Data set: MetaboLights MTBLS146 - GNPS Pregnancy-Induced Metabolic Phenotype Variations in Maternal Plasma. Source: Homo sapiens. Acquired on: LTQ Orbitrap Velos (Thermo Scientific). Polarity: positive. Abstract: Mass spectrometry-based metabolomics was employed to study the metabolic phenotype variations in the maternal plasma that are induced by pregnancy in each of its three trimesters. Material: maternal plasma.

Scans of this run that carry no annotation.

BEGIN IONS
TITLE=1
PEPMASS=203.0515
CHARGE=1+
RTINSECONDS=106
81.024 9
82.970 12
143.026 100
185.122 15
END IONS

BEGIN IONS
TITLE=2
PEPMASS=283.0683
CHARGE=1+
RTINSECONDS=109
141.013 5
152.918 37
157.142 5
165.002 4
214.848 14
217.139 14
219.127 13
222.841 6
224.856 9
239.063 100
240.145 6
244.928 9
246.896 7
END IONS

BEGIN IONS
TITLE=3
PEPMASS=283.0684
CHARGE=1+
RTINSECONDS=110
141.016 6
153.000 50
165.074 4
214.872 12
217.162 17
219.197 12
223.049 6
224.957 13
239.077 100
240.161 7
244.935 9
247.062 14
END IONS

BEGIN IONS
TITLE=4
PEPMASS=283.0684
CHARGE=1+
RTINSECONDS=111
141.000 4
152.984 45
165.104 6
214.965 17
217.084 16
219.142 11
223.019 13
224.927 15
237.008 4
239.045 100
240.138 8
245.015 16
246.930 14
265.199 6
END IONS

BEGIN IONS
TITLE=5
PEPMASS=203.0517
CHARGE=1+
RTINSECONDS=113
63.084 14
113.103 44
119.990 9
143.017 100
157.062 23
175.071 9
185.091 85
END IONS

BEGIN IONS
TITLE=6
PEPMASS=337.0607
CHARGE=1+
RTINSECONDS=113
132.074 8
138.150 8
175.127 22
178.073 5
203.148 100
204.057 66
217.118 64
221.141 13
233.128 19
247.138 93
275.176 7
279.153 64
291.132 14
293.188 13
END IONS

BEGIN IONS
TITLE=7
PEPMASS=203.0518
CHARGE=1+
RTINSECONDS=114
120.944 4
143.039 100
146.003 9
159.068 5
184.941 33
END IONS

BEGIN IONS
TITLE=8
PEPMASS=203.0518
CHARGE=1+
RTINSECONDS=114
82.999 6
113.005 5
114.136 5
115.152 8
116.102 36
126.099 6
128.024 7
143.013 100
146.016 6
150.043 11
172.207 6
172.965 11
175.090 11
185.140 43
END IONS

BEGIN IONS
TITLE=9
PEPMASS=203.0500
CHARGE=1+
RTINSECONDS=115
83.000 6
88.095 64
116.112 79
133.070 41
143.127 22
144.149 4
158.114 93
172.075 100
185.128 30
END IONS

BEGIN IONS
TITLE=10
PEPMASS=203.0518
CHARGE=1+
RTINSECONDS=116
88.119 41
100.025 6
116.151 43
133.081 38
143.071 13
158.157 61
172.124 100
185.129 12
END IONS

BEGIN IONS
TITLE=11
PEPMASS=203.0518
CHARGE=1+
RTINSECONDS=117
100.081 45
116.094 46
125.169 21
133.112 44
143.077 26
158.103 65
172.061 100
175.147 9
185.059 57
186.058 12
END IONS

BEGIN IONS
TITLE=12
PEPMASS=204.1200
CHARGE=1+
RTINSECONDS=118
60.124 14
85.106 100
144.174 6
145.086 79
END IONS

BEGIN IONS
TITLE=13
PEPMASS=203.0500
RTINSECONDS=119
100.065 87
114.111 8
115.143 20
125.102 30
126.152 32
133.149 29
143.123 55
158.178 49
172.154 74
173.185 5
185.126 100
186.147 17
END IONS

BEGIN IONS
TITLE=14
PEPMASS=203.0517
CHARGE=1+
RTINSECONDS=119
100.136 95
113.067 10
115.132 20
133.141 26
139.149 4
143.091 76
144.151 5
150.156 4
158.192 50
167.104 8
172.203 64
185.204 100
186.166 13
END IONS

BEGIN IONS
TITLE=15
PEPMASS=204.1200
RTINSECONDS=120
60.114 14
85.072 100
144.225 7
145.068 80
END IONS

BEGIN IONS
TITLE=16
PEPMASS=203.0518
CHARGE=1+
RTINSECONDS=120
81.042 7
82.899 11
88.106 26
100.100 56
116.081 75
125.144 33
132.039 7
143.064 95
144.043 7
157.104 10
158.969 10
172.078 75
185.118 100
186.122 12
END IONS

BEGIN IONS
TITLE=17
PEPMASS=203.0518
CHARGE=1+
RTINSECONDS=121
100.120 55
113.038 8
116.081 28
125.163 15
126.124 19
133.148 33
143.073 70
157.155 8
159.057 5
172.124 61
175.143 9
185.090 100
186.020 18
END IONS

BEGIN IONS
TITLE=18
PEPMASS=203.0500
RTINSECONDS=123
100.099 55
115.114 15
143.155 81
159.144 8
172.107 37
185.163 100
END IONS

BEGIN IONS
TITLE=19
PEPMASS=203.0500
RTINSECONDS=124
81.011 8
82.991 5
115.141 67
117.133 5
125.158 40
126.141 25
132.154 9
143.021 91
158.169 49
159.131 13
172.150 79
175.221 10
185.123 100
186.152 9
END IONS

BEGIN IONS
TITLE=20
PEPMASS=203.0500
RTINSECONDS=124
83.008 7
113.135 32
116.080 74
125.087 18
126.137 24
127.047 18
133.131 22
142.176 8
143.063 96
158.194 100
160.154 13
171.038 11
175.109 27
184.978 53
END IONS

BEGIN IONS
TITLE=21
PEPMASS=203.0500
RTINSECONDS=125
70.101 5
83.106 5
88.113 60
100.076 55
115.147 25
116.070 35
125.166 27
133.112 15
142.970 100
158.980 12
172.141 67
175.155 21
185.073 82
186.223 9
END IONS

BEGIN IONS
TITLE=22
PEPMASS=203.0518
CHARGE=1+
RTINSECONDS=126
69.907 6
88.096 15
130.109 6
133.087 46
143.003 100
172.113 75
185.163 96
END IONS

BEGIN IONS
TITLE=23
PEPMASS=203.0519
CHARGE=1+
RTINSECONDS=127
116.108 24
117.103 5
143.107 59
146.102 16
158.155 60
162.085 9
166.985 14
172.209 55
175.183 14
185.128 100
186.031 7
END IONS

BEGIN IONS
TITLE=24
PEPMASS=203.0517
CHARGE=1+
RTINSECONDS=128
83.116 15
115.139 16
116.158 19
125.169 14
143.122 75
158.127 35
159.115 8
172.225 66
185.133 100
186.175 17
END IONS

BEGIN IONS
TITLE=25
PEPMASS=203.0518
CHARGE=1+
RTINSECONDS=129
113.035 12
115.109 12
125.136 25
126.077 17
131.985 4
133.146 26
143.055 65
158.198 34
159.194 22
161.115 6
172.159 88
185.124 100
185.966 46
END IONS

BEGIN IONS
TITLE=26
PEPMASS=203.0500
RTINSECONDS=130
83.008 8
100.121 80
116.111 35
126.115 34
131.086 6
133.129 40
143.110 95
158.083 59
159.139 28
167.038 9
172.059 100
175.178 9
185.063 85
185.979 12
END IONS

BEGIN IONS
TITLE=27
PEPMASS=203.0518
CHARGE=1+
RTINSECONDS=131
98.951 5
100.116 48
109.117 6
115.077 18
125.081 16
133.151 12
143.130 69
150.107 7
158.199 54
159.178 9
171.057 5
172.017 100
175.220 7
185.099 41
END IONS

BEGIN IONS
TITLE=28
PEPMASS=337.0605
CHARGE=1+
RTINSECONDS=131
132.028 8
138.159 7
146.050 5
175.060 25
203.097 100
204.011 71
217.061 61
221.089 12
233.085 20
247.105 87
275.130 7
279.127 63
291.086 11
293.144 11
END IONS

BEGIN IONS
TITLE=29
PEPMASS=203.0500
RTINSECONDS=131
83.088 6
115.142 15
116.148 41
126.140 28
133.101 8
143.066 47
145.100 4
150.025 6
158.162 78
172.017 41
185.219 100
186.234 20
END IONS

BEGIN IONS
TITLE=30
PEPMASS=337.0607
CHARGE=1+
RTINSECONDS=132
132.042 8
138.103 8
146.067 5
175.067 23
203.127 100
204.040 70
217.090 66
221.118 14
233.090 22
247.120 91
275.155 8
279.132 63
291.116 11
293.139 13
END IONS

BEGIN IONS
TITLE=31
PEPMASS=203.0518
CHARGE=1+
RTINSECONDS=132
63.031 5
102.135 5
113.100 14
116.141 28
126.107 40
133.163 34
143.072 100
159.171 13
172.189 55
175.079 8
185.159 73
END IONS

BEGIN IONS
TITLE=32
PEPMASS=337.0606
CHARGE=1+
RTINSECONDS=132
132.033 7
138.092 7
175.061 22
203.114 100
204.020 69
217.082 63
221.105 13
233.048 19
247.089 87
275.079 6
279.130 61
291.099 10
293.163 12
END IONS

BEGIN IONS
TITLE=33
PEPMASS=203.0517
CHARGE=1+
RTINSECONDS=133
88.111 21
100.133 65
114.013 9
115.067 18
126.138 17
131.989 9
133.179 22
143.013 82
158.164 50
161.117 8
171.097 9
172.093 100
175.064 14
185.120 52
END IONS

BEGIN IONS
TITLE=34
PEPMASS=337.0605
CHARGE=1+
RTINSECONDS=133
132.028 7
138.085 7
146.030 4
175.046 23
203.088 100
203.995 68
217.042 61
221.086 12
233.043 20
247.072 92
275.091 6
279.086 60
291.099 10
293.104 12
END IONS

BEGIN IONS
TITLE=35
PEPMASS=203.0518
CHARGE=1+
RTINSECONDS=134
88.115 32
125.128 32
126.141 24
143.077 81
147.122 5
150.128 6
158.133 70
160.170 7
172.084 66
185.086 100
186.096 9
END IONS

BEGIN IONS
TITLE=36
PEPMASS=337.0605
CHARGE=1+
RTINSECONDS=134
132.028 7
138.082 7
146.049 5
175.063 25
203.089 100
204.029 72
217.086 67
221.083 11
233.073 18
247.091 89
275.078 6
279.109 61
291.078 10
293.115 10
END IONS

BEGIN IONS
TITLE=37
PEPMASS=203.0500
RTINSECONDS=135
88.057 33
100.122 92
115.117 23
116.082 30
126.154 23
133.092 37
143.069 83
158.184 58
159.126 11
160.190 21
172.157 94
175.048 12
185.123 100
186.143 33
END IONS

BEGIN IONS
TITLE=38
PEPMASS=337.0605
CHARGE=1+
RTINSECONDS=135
132.044 8
138.135 7
146.078 5
175.081 22
203.123 100
204.040 74
217.097 60
221.101 11
233.094 20
247.138 88
275.127 5
279.137 61
291.126 10
293.153 12
END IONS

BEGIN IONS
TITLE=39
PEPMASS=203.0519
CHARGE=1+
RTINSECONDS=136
113.075 7
125.152 21
126.121 36
143.027 67
158.204 57
172.194 100
175.195 7
185.107 72
186.199 22
187.970 6
END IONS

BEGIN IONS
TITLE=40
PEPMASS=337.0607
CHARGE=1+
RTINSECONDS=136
132.025 8
138.087 7
146.012 4
175.072 24
203.086 100
204.017 73
217.052 63
221.080 12
233.059 18
247.097 88
275.093 7
279.106 63
291.089 10
293.110 11
END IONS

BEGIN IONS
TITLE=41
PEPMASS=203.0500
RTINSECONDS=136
114.098 6
115.109 14
116.082 51
140.050 5
143.067 63
146.037 4
158.104 27
159.169 6
160.142 9
172.102 90
173.172 11
175.205 9
185.059 100
186.225 13
END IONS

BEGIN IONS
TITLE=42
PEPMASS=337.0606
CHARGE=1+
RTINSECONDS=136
132.016 8
138.098 7
146.077 5
175.082 25
203.095 100
204.003 70
217.067 62
221.076 12
233.086 20
247.079 89
275.137 7
279.088 63
291.082 9
293.153 10
END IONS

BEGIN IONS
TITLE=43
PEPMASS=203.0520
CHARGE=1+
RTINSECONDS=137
114.088 6
116.088 49
143.161 63
144.010 4
150.115 8
158.135 43
159.113 10
161.099 5
165.009 4
172.162 97
175.141 20
185.131 100
186.232 15
END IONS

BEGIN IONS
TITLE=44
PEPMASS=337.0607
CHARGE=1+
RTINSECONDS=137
132.028 8
138.072 8
146.049 5
175.088 22
203.114 100
204.025 71
217.086 64
221.103 11
233.104 20
247.136 90
275.172 7
279.108 59
291.089 9
293.145 10
END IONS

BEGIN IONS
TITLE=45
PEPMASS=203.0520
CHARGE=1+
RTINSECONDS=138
88.069 21
115.121 15
116.090 41
125.138 22
126.151 38
133.140 27
143.078 35
158.145 38
159.064 10
160.057 9
172.118 91
175.133 26
185.159 100
186.123 13
END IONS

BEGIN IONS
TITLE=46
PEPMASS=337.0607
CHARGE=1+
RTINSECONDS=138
132.052 8
138.105 7
146.037 4
175.080 24
203.125 100
204.062 71
217.099 62
221.109 10
233.097 19
247.116 89
275.116 6
279.119 60
291.099 10
293.146 11
END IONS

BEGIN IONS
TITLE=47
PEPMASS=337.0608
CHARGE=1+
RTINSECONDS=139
132.017 8
138.101 7
146.069 5
175.085 24
203.099 100
203.995 72
217.061 63
221.092 12
233.078 21
247.111 89
275.205 7
279.123 62
291.081 9
293.146 11
END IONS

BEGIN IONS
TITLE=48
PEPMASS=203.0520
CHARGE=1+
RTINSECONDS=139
113.149 5
115.112 22
131.113 11
133.179 40
143.154 37
158.203 61
159.131 12
160.085 23
171.167 5
172.214 81
183.170 7
185.087 100
186.206 18
188.180 8
END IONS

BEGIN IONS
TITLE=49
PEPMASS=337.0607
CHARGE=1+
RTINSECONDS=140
132.166 8
138.088 9
146.069 5
175.093 24
203.099 100
204.053 75
217.090 65
221.108 14
233.075 20
247.107 90
275.236 7
279.134 62
291.099 10
293.141 12
END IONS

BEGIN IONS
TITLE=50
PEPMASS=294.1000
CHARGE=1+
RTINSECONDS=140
132.098 16
133.097 7
160.067 100
161.067 57
247.122 8
248.156 7
END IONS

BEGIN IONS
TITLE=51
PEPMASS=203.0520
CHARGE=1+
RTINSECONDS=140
115.147 10
116.148 47
125.128 37
150.015 5
157.091 11
159.117 14
160.131 19
172.147 64
185.138 100
186.183 21
END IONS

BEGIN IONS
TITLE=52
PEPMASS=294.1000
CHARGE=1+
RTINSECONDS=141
132.124 18
133.136 10
160.118 100
161.082 80
247.194 6
248.160 13
END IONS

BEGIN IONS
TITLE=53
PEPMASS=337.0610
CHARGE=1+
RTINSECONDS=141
132.019 9
138.051 6
146.064 4
175.082 22
203.122 100
204.002 68
217.108 61
221.049 10
233.070 19
247.093 85
275.081 7
279.101 61
291.095 9
293.151 12
END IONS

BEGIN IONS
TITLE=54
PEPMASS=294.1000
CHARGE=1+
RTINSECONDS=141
132.134 18
133.115 11
160.110 100
161.082 82
247.178 6
248.144 12
END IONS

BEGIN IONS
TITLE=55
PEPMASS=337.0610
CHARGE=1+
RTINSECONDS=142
132.036 7
146.060 4
175.078 24
178.043 5
203.076 100
204.004 68
217.057 62
221.105 11
233.081 19
247.095 90
275.114 7
279.111 63
291.091 11
293.126 14
END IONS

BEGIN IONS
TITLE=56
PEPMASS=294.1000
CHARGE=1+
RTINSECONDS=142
132.066 16
133.074 8
160.047 100
161.041 65
247.112 7
248.080 9
END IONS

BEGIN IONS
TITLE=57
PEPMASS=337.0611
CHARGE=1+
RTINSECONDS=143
132.059 7
138.087 7
146.092 5
175.088 23
203.113 100
204.038 70
217.111 63
221.125 11
233.116 18
247.116 85
275.135 5
279.141 62
291.145 10
293.120 11
END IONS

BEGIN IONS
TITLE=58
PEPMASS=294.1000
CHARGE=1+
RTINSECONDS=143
132.095 19
133.092 11
160.072 100
161.070 83
247.116 7
248.096 11
END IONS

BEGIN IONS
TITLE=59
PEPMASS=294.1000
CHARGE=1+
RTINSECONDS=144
132.128 17
133.118 11
160.110 100
161.091 74
247.152 6
248.193 10
END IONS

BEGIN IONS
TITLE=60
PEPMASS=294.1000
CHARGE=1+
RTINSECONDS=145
132.079 17
133.085 11
160.075 100
161.053 72
247.103 7
248.141 11
END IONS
